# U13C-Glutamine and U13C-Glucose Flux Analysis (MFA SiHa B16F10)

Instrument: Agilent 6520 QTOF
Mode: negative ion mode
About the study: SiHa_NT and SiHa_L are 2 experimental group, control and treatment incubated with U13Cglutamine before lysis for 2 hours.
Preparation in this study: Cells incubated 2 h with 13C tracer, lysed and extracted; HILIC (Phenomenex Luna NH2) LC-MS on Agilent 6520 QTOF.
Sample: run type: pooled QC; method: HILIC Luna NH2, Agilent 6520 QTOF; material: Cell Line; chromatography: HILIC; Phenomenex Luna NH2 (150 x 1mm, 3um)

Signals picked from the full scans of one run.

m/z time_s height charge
244.059 895 7.8e3 -
275.123 901 5.7e3 1
232.927 921 1.3e4 -
314.029 929 4.1e3 2
344.034 935 6.1e3 -
272.091 938 2.9e4 1
635.143 938 2.2e4 1
350.042 938 1.4e4 1
306.079 939 7.6e5 1
328.060 939 7.0e4 1
311.095 939 2.6e4 -
143.048 939 8.8e3 1
128.037 939 5.9e3 -
310.090 940 1.3e4 -
657.125 940 1.1e4 1
679.106 940 5.0e3 1
254.080 940 4.6e3 -
288.068 940 4.5e3 -
228.101 940 4.3e3 -
177.035 941 4.3e3 -
318.079 945 5.8e3 -
295.045 947 7.0e3 -
263.008 948 1.1e4 -
297.172 949 4.2e3 -
526.167 950 5.8e4 1
267.094 953 5.3e3 1
173.959 953 5.0e3 -
245.116 953 4.2e3 1
194.938 956 6.1e3 -
353.051 957 1.9e5 1
307.112 957 7.3e4 -
172.960 957 4.4e4 -
154.949 957 2.6e4 -
229.137 957 1.1e4 -
136.939 957 6.9e3 -
333.093 957 6.5e3 -
507.058 959 6.3e3 1
373.086 959 4.1e3 -
375.033 960 6.9e3 1
289.103 961 2.8e4 1
188.058 961 9.0e3 -
248.975 963 6.7e3 -
189.057 963 4.5e3 -
174.043 964 9.2e4 -
176.049 964 2.1e4 -
177.052 964 1.2e4 -
179.059 964 5.4e3 -
130.053 967 1.6e4 -
178.056 967 9.9e3 -
175.045 968 3.0e4 -
161.048 968 6.5e3 -
443.051 969 8.0e3 -
174.957 969 4.6e3 -
210.031 970 2.9e4 1
421.068 970 1.1e4 -
328.000 970 6.4e3 -
96.976 972 6.7e3 -
172.963 973 4.1e4 -
116.969 976 5.4e3 -
137.034 978 2.6e4 -
115.010 978 1.2e4 -
248.980 978 5.6e3 -
613.139 979 8.9e3 -
133.021 980 5.1e4 1
194.946 980 5.2e3 -
136.031 981 9.7e3 -
136.943 983 6.8e3 -
235.998 983 5.0e3 -
613.122 984 7.6e3 -
240.007 984 6.2e3 -
172.964 985 4.6e4 -
628.060 985 4.2e4 1
302.539 985 2.6e4 1
236.994 985 2.1e4 1
241.007 985 1.1e4 -
563.072 985 1.0e4 1
650.042 985 8.2e3 1
644.033 985 8.1e3 -
494.051 985 5.3e3 -
154.953 986 2.6e4 -
314.971 986 1.2e4 1
318.985 986 6.2e3 -
173.964 986 5.2e3 -
258.927 986 4.5e3 1
614.108 987 9.7e3 -
303.041 988 6.0e3 -
606.078 989 2.0e5 1
609.070 989 7.1e3 -
619.121 989 5.1e3 -
587.032 990 1.1e4 1
611.094 990 1.0e4 -
593.052 990 9.9e3 -
617.114 990 5.6e3 1
575.083 990 4.9e3 -
282.030 990 4.3e3 -
565.050 991 5.1e4 1
612.097 991 1.3e4 -
447.065 991 6.1e3 -
427.084 991 5.0e3 1
194.940 991 4.6e3 -
285.040 991 4.4e3 -
578.094 992 6.2e3 1
568.063 992 4.7e3 1
571.070 993 4.6e4 1
576.087 993 1.7e4 1
570.068 993 5.9e3 -
425.083 995 2.6e4 1
174.021 995 8.9e3 -
248.974 997 4.3e3 -
252.917 999 1.7e4 -
174.946 999 8.9e3 -
118.944 999 5.0e3 -
216.983 1000 8.0e3 -
96.965 1000 5.4e3 -
274.897 1002 8.4e3 1
334.866 1002 7.4e3 -
265.044 1003 6.9e3 -
259.023 1004 8.9e3 1
404.045 1004 4.6e3 -
288.951 1007 1.7e4 1
366.929 1007 6.7e3 1
287.956 1007 4.3e3 -
198.957 1007 4.2e3 -
248.978 1008 4.2e3 -
323.031 1010 1.2e4 -
328.055 1010 4.9e3 -
354.048 1010 4.3e3 -
346.058 1013 1.7e4 1
312.859 1013 4.2e3 -
240.874 1014 6.6e3 -
116.964 1016 6.5e3 -
194.937 1017 7.8e3 -
238.872 1019 6.0e3 -
240.872 1020 7.8e3 -
112.939 1021 9.7e3 -
237.873 1021 5.4e3 -
236.025 1021 4.7e3 -
234.875 1021 4.7e3 -
307.082 1031 7.2e3 -
308.081 1031 6.1e3 -
305.570 1031 4.6e3 -
272.091 1032 5.0e3 1
263.008 1033 1.8e4 -
899.376 1033 4.7e3 1
305.069 1034 1.5e4 2
633.127 1034 1.2e4 1
649.101 1034 5.8e3 -
611.145 1035 6.9e4 1
614.152 1035 6.7e3 -
194.907 1036 4.3e3 -
616.161 1037 6.2e3 1
613.147 1038 1.5e4 -
615.156 1038 4.6e3 -
294.884 1039 9.9e3 -
771.317 1039 7.5e3 1
176.943 1039 4.3e3 -
312.893 1040 2.0e4 1
236.912 1040 4.3e3 -
174.949 1041 5.2e4 -
338.893 1041 7.7e3 1
390.867 1041 4.9e3 1
291.033 1041 4.6e3 -
234.916 1042 3.4e4 -
252.925 1042 1.9e4 -
330.902 1042 8.8e3 -
256.898 1042 4.4e3 -
372.859 1043 5.0e3 -
544.191 1049 3.1e4 1
457.159 1052 4.3e4 1
232.926 1053 1.9e4 -
261.076 1055 5.2e3 1
272.883 1058 1.1e4 -
194.910 1060 3.0e4 -
247.059 1060 1.1e4 -
229.049 1060 5.0e3 -
176.897 1060 5.0e3 1
195.909 1061 4.8e3 -
234.921 1063 5.1e3 -
303.086 1064 4.1e4 -
285.076 1065 2.0e4 1
304.086 1069 7.8e3 -
289.071 1071 4.2e3 -
685.202 1086 9.4e3 1
307.081 1090 4.3e3 -
422.090 1091 1.0e4 1
474.843 1091 4.2e3 -
275.018 1092 4.1e3 -
258.923 1095 7.5e3 -
579.028 1098 7.4e3 1
372.972 1103 6.5e3 -
298.007 1105 5.2e3 -
300.011 1107 4.1e3 -
297.003 1108 7.2e3 -
111.011 1109 1.0e4 -
194.032 1110 3.1e4 -
191.022 1111 1.4e5 1
299.009 1111 6.2e3 -
115.024 1111 5.3e3 -
193.028 1112 5.0e4 -
196.038 1112 2.4e4 1
114.021 1112 5.7e3 -
113.018 1112 4.6e3 -
195.035 1113 4.6e4 -
294.995 1114 1.7e4 1
129.021 1114 5.0e3 -
293.999 1116 4.4e3 -
194.939 1120 5.5e3 -
194.939 1129 5.9e3 -
194.907 1134 4.5e3 -
440.134 1136 5.6e4 1
402.013 1136 4.5e3 -
194.939 1149 5.3e3 -
156.949 1150 5.6e3 -
402.997 1151 1.3e4 1
463.980 1155 8.3e3 1
427.027 1155 6.2e3 -
234.924 1155 4.7e3 -
431.041 1156 5.0e3 -
426.024 1158 4.5e4 -
306.079 1158 2.5e4 1
504.002 1158 5.4e3 1
448.005 1158 4.4e3 -
234.927 1159 5.2e3 -
156.950 1166 5.7e3 -
304.061 1173 5.3e3 -
307.080 1175 4.7e3 -
320.065 1176 1.2e5 1
302.054 1176 7.1e4 1
325.082 1176 5.5e3 -
240.054 1178 1.8e4 1
424.038 1179 1.1e4 -
358.020 1179 7.9e3 -
216.054 1179 6.0e3 -
324.077 1179 4.2e3 -
132.939 1181 7.0e3 -
194.939 1183 5.0e3 -
194.906 1183 4.8e3 -
502.015 1183 4.8e3 1
338.989 1193 5.9e3 1
234.926 1194 5.0e3 -
345.011 1195 6.1e3 -
194.906 1195 4.6e3 -
258.925 1196 1.3e4 -
233.927 1196 5.6e3 -
345.014 1197 5.5e3 -
194.940 1201 5.2e3 -
442.019 1207 5.7e3 -
194.907 1214 4.6e3 -
371.541 1219 4.7e3 2
270.883 1229 1.1e4 1
192.906 1230 8.1e3 -
194.906 1236 4.2e3 -
210.917 1239 1.3e4 -
194.940 1243 5.1e3 -
410.565 1247 4.3e3 2
214.915 1251 4.2e3 -
270.932 1257 4.3e3 -
192.904 1259 7.2e3 -
402.012 1268 8.1e3 -
519.932 1270 7.9e3 -
481.978 1272 1.3e4 -
156.948 1274 7.6e3 -
424.979 1283 4.2e3 -
520.917 1286 2.1e4 -
558.876 1286 4.5e3 -
482.962 1287 5.4e4 1
504.945 1287 9.2e3 -
542.915 1287 6.5e3 -
402.997 1288 2.7e4 1
487.980 1288 9.5e3 -
524.920 1288 7.5e3 -
440.946 1288 5.9e3 -
525.932 1288 4.9e3 1
480.975 1290 4.7e3 -
408.013 1292 5.2e3 -
544.848 1296 4.1e3 -
234.923 1298 8.8e3 -
448.005 1301 8.0e3 -
545.945 1301 7.3e3 -
603.910 1301 6.4e3 -
565.947 1302 1.7e4 -
511.006 1302 1.5e4 1
527.970 1303 1.8e4 1
547.946 1303 1.7e4 -
543.945 1304 5.5e4 1
548.956 1304 8.0e3 1
431.039 1304 6.1e3 -
583.960 1304 5.0e3 -
505.990 1305 1.7e5 1
426.023 1305 6.0e4 1
158.927 1306 4.7e3 -
503.999 1306 4.5e3 -
581.901 1307 8.2e3 1
622.824 1308 5.8e3 -
194.933 1313 4.2e3 -
380.907 1317 9.4e3 -
194.939 1339 5.1e3 -
413.867 1344 4.2e3 -
194.936 1345 5.1e3 -
520.849 1354 6.6e3 -
192.905 1355 6.0e3 -
440.874 1356 2.3e4 -
500.840 1356 1.2e4 -
338.898 1357 2.4e4 -
521.984 1357 1.6e4 1
439.877 1357 1.2e4 -
379.910 1357 4.2e3 -
442.017 1359 8.7e3 1
441.873 1359 8.3e3 -
339.898 1365 4.2e3 -
442.872 1366 6.0e3 -
517.853 1367 9.9e3 -
518.850 1369 2.2e4 -
259.923 1372 5.5e3 -
194.940 1373 5.3e3 -
499.844 1374 5.6e3 -
501.840 1374 4.8e3 -
700.800 1374 4.2e3 -
519.850 1381 9.0e3 -
257.926 1391 7.1e3 -
682.791 1391 5.5e3 -
330.849 1391 4.4e3 1
258.923 1392 2.5e4 -
318.890 1395 8.2e3 -
413.861 1402 4.4e3 -
413.855 1413 4.2e3 -
413.861 1437 4.7e3 -
577.820 1438 7.6e3 -
580.815 1447 6.1e3 -
413.855 1451 5.1e3 -
578.817 1457 1.7e4 1
413.826 1461 5.0e3 -
234.923 1467 9.5e3 1
413.854 1496 5.0e3 -
413.874 1503 5.2e3 -
234.923 1505 9.5e3 -
413.853 1533 5.6e3 -
413.874 1555 5.7e3 -
413.827 1561 5.8e3 -
413.852 1573 6.2e3 -
656.794 1575 7.4e3 -
457.833 1595 8.1e3 -
318.890 1595 8.1e3 1
533.813 1595 6.8e3 -
455.836 1596 5.6e3 -
336.900 1598 1.3e5 1
456.833 1598 2.3e4 -
638.784 1598 6.4e3 -
596.820 1598 4.8e3 -
186.975 1598 4.2e3 1
396.867 1599 9.0e4 1
535.810 1599 1.2e4 -
458.831 1599 6.3e3 -
474.843 1600 6.5e4 1
413.874 1600 7.0e3 -
612.787 1600 5.1e3 -
657.794 1600 4.1e3 -
335.903 1601 3.0e4 -
415.875 1601 7.2e3 -
473.847 1602 1.5e4 -
534.810 1603 3.0e4 -
395.870 1603 2.1e4 -
311.903 1603 1.3e4 -
536.808 1603 1.0e4 -
594.777 1603 7.2e3 -
416.874 1603 5.5e3 1
596.808 1603 4.3e3 -
276.881 1603 4.2e3 -
412.826 1604 2.4e4 1
552.818 1604 9.7e3 1
137.938 1604 5.7e3 -
275.883 1604 5.2e3 -
154.949 1605 2.1e5 -
136.938 1605 5.0e4 -
414.875 1605 2.3e4 -
492.802 1605 4.6e3 -
399.864 1606 4.6e3 -
274.882 1607 2.3e4 -
156.947 1608 1.7e4 -
312.901 1608 1.1e4 1
276.881 1608 4.3e3 -
172.960 1609 3.3e5 -
173.959 1609 3.5e4 -
155.949 1609 2.2e4 -
430.837 1609 1.9e4 1
292.893 1610 1.5e5 -
370.870 1610 4.9e4 1
550.769 1610 6.1e3 -
138.937 1610 4.5e3 -
352.860 1611 4.1e4 1
490.803 1611 1.2e4 1
214.916 1611 8.4e3 -
232.926 1612 1.1e5 -
310.904 1612 5.9e4 -
293.893 1612 3.0e4 -
174.958 1612 2.7e4 -
294.891 1612 2.6e4 1
233.926 1613 1.8e4 -
234.924 1613 1.6e4 1
196.906 1614 6.4e3 -
